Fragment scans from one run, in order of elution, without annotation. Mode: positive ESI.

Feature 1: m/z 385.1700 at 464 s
131.0001 : 176
140.9845 : 447
143.0000 : 214
170.9951 : 361
174.9900 : 457
185.0108 : 312
189.0056 : 999
190.9992 : 192
203.0210 : 199
209.0109 : 218
211.0263 : 266
215.0193 : 193
223.0260 : 187
385.1677 : 969

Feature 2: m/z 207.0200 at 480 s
84.9458 : 12
84.9599 : 28
115.9642 : 999
116.9725 : 38
133.9747 : 234
138.9800 : 12
142.9751 : 15
148.0872 : 11
156.9910 : 46
165.9911 : 77
184.0017 : 103

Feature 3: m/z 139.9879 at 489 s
57.9353 : 155
74.0967 : 47
98.9613 : 95
116.9719 : 999
117.9756 : 12
126.9671 : 11
139.9879 : 51

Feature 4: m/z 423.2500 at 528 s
116.9719 : 362
145.0159 : 307
158.9956 : 405
170.9949 : 242
173.0108 : 560
174.9902 : 825
177.0060 : 481
181.0522 : 242
187.0263 : 356
189.0057 : 739
203.0211 : 251
341.1989 : 664
359.2087 : 999
377.2203 : 314

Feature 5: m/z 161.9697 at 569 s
53.0531 : 357
62.0266 : 523
65.9049 : 403
94.0291 : 454
119.9573 : 999
121.0763 : 463

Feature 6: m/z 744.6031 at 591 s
67.0545 : 24
81.0700 : 35
82.0654 : 24
93.0700 : 26
95.0856 : 25
252.2687 : 195
264.2688 : 999
265.2720 : 102
282.2791 : 78
300.2911 : 23
335.2710 : 18
522.4062 : 19
546.5259 : 89
564.5342 : 25

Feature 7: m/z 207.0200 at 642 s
115.9641 : 999
116.9720 : 36
133.9747 : 229
138.9801 : 13
156.9910 : 37
165.1139 : 12
165.9910 : 84
184.0015 : 105

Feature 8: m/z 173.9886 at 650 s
74.9008 : 210
113.1294 : 189
118.9673 : 999
132.0806 : 475

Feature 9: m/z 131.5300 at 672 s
57.9353 : 15
62.9294 : 113
78.9992 : 39
88.0043 : 999
89.0021 : 233
97.0096 : 335
98.0070 : 93
100.0139 : 14
103.9553 : 14
111.0199 : 18
115.9642 : 193
116.9720 : 86
117.9596 : 43
121.9661 : 135

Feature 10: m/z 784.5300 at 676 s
79.0543 : 31
82.0651 : 32
95.0856 : 42
100.9859 : 25
114.0992 : 24
135.9738 : 28
252.2682 : 108
264.2682 : 999
265.2717 : 600
283.2836 : 29
514.2062 : 30
603.5894 : 43
724.9437 : 36
744.2241 : 29

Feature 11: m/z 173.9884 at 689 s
61.9287 : 522
71.9395 : 562
74.0915 : 392
118.9672 : 689
132.0808 : 999

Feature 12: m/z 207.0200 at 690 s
115.9641 : 999
116.9720 : 43
133.9747 : 238
138.9804 : 13
148.0871 : 15
152.0713 : 14
156.9913 : 22
165.1138 : 18
165.9911 : 73
184.0018 : 110
198.9944 : 12

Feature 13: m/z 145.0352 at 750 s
55.9349 : 51
62.9295 : 134
72.9375 : 39
84.9598 : 129
90.9476 : 35
97.0076 : 51
103.9558 : 94
104.0089 : 15
118.9671 : 77
120.9649 : 17
121.9662 : 697
122.0193 : 999
126.9556 : 93
145.0353 : 14

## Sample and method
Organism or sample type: Mus musculus
Mass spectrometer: Q Exactive
Preparation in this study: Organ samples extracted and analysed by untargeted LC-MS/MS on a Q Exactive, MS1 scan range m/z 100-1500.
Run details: material: brain; sex: female
Data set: ABX 3D Mouse Plates 22-28
